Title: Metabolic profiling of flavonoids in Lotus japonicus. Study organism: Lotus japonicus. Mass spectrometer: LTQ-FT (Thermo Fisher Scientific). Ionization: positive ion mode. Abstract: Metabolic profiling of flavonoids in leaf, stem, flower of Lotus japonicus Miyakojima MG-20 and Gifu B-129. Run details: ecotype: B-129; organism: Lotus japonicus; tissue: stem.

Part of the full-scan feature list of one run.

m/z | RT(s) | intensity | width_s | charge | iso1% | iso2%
377.043 | 1378 | 7.1e4 | 120 | - | - | -
446.166 | 1378 | 5.2e4 | 12 | - | - | -
411.076 | 1378 | 3.2e4 | 10 | - | - | -
339.157 | 1378 | 3.0e4 | 9 | - | - | -
376.034 | 1378 | 2.3e4 | 32 | 1 | 21 | -
284.208 | 1379 | 8.1e4 | 29 | 1 | 15 | -
811.423 | 1379 | 5.7e4 | 275 | - | - | -
261.132 | 1379 | 4.7e4 | 19 | - | - | -
252.218 | 1380 | 8.4e4 | 9 | - | - | -
272.192 | 1381 | 4.8e4 | 7 | - | - | -
256.176 | 1386 | 2.5e4 | 25 | - | - | -
267.237 | 1387 | 3.0e4 | 7 | - | - | -
250.210 | 1388 | 4.2e4 | 9 | - | - | -
252.218 | 1389 | 7.7e4 | 5 | - | - | -
789.213 | 1390 | 2.3e4 | 9 | 1 | 37 | -
409.245 | 1394 | 8.3e4 | 8 | 1 | 19 | -
431.227 | 1394 | 4.8e4 | 8 | 1 | 21 | -
373.224 | 1394 | 2.6e4 | 8 | - | - | -
470.359 | 1394 | 2.5e4 | 61 | - | - | -
391.234 | 1396 | 6.0e4 | 8 | 1 | 21 | -
250.210 | 1398 | 4.2e4 | 8 | - | - | -
267.237 | 1402 | 3.2e4 | 21 | - | - | -
411.199 | 1406 | 8.5e4 | 10 | 1 | 16 | -
416.154 | 1406 | 7.3e4 | 9 | 1 | 15 | -
252.218 | 1408 | 7.9e4 | 4 | - | - | -
596.258 | 1409 | 2.9e4 | 9 | - | - | -
601.213 | 1410 | 2.3e4 | 8 | - | - | -
399.167 | 1410 | 2.1e4 | 8 | - | - | -
261.132 | 1412 | 4.8e4 | 27 | - | - | -
252.218 | 1413 | 8.1e4 | 17 | 1 | 14 | -
469.356 | 1415 | 8.0e4 | 62 | - | - | -
431.227 | 1416 | 2.1e4 | 10 | - | - | -
250.210 | 1417 | 4.4e4 | 28 | - | - | -
284.208 | 1418 | 6.1e4 | 8 | - | - | -
295.268 | 1419 | 6.0e4 | 12 | - | - | -
267.237 | 1427 | 2.7e4 | 18 | - | - | -
261.132 | 1428 | 4.2e4 | 7 | - | - | -
441.210 | 1429 | 3.8e4 | 10 | 1 | 19 | -
446.165 | 1429 | 2.7e4 | 9 | - | - | -
252.218 | 1430 | 7.3e4 | 5 | - | - | -
295.268 | 1432 | 6.0e4 | 23 | - | - | -
272.192 | 1432 | 5.2e4 | 9 | - | - | -
250.210 | 1432 | 4.1e4 | 31 | - | - | -
595.147 | 1432 | 4.0e4 | 13 | 1 | 33 | -
328.234 | 1432 | 3.0e4 | 4 | - | - | -
305.158 | 1432 | 4.0e4 | 4 | - | - | -
625.179 | 1432 | 3.0e4 | 9 | 1 | 34 | -
252.218 | 1433 | 7.9e4 | 5 | - | - | -
300.203 | 1433 | 3.9e4 | 4 | - | - | -
899.208 | 1433 | 3.8e4 | 12 | 1 | 53 | 15
261.132 | 1434 | 3.8e4 | 15 | 1 | 17 | -
790.686 | 1434 | 2.9e4 | 6 | 3 | 100 | -
283.176 | 1434 | 2.6e4 | 4 | - | - | -
301.206 | 1438 | 3.8e4 | 4 | - | - | -
773.217 | 1439 | 2.4e4 | 8 | 1 | 36 | -
329.238 | 1441 | 9.2e4 | 6 | 1 | 11 | -
540.615 | 1441 | 2.1e4 | 87 | - | - | -
300.199 | 1442 | 2.5e4 | 7 | - | - | -
321.132 | 1444 | 3.7e4 | 17 | - | - | -
301.206 | 1446 | 6.9e4 | 11 | - | - | -
252.218 | 1452 | 5.9e4 | 6 | - | - | -
568.299 | 1454 | 3.3e4 | 8 | - | - | -
573.254 | 1454 | 2.3e4 | 8 | - | - | -
551.272 | 1454 | 2.2e4 | 8 | - | - | -
295.268 | 1455 | 5.6e4 | 16 | - | - | -
261.132 | 1455 | 2.7e4 | 4 | - | - | -
252.218 | 1458 | 7.1e4 | 10 | - | - | -
773.217 | 1460 | 1.1e5 | 8 | 1 | 37 | 11
795.199 | 1460 | 2.1e4 | 8 | 1 | 41 | -
284.208 | 1461 | 4.6e4 | 11 | - | - | -
500.236 | 1462 | 3.5e4 | 9 | - | - | -
505.191 | 1463 | 7.2e4 | 9 | 1 | 22 | -
413.143 | 1463 | 4.7e4 | 8 | - | - | -
284.208 | 1463 | 4.5e4 | 20 | - | - | -
272.192 | 1464 | 4.6e4 | 19 | - | - | -
510.256 | 1464 | 2.1e4 | 8 | - | - | -
250.210 | 1469 | 4.2e4 | 18 | - | - | -
261.132 | 1469 | 3.3e4 | 14 | - | - | -
267.237 | 1469 | 3.2e4 | 34 | - | - | -
687.301 | 1473 | 3.5e4 | 7 | 1 | 36 | -
543.222 | 1475 | 1.4e5 | 7 | 1 | 25 | -
409.181 | 1475 | 4.8e4 | 4 | - | - | -
737.176 | 1475 | 2.9e4 | 12 | - | - | -
376.034 | 1475 | 2.1e4 | 49 | 1 | 12 | 89
453.289 | 1476 | 3.9e4 | 5 | - | - | -
328.234 | 1477 | 1.1e5 | 29 | - | - | -
443.241 | 1477 | 3.7e4 | 11 | - | - | -
632.255 | 1477 | 2.1e4 | 7 | 2 | 70 | -
487.268 | 1478 | 6.6e4 | 10 | 1 | 21 | -
399.215 | 1478 | 4.2e4 | 14 | 1 | 19 | -
817.374 | 1478 | 4.0e4 | 7 | 2 | 108 | -
548.191 | 1478 | 3.5e4 | 9 | 1 | 28 | -
637.229 | 1478 | 4.2e4 | 8 | - | - | -
638.224 | 1478 | 2.8e4 | 9 | 1 | 28 | -
461.158 | 1478 | 2.6e4 | 11 | - | - | -
367.225 | 1478 | 2.6e4 | 14 | - | - | -
261.132 | 1479 | 3.7e4 | 13 | 1 | 15 | -
355.188 | 1479 | 2.5e4 | 14 | - | - | -
609.197 | 1480 | 1.1e5 | 10 | 1 | 28 | 5
272.193 | 1480 | 4.3e4 | 4 | - | - | -
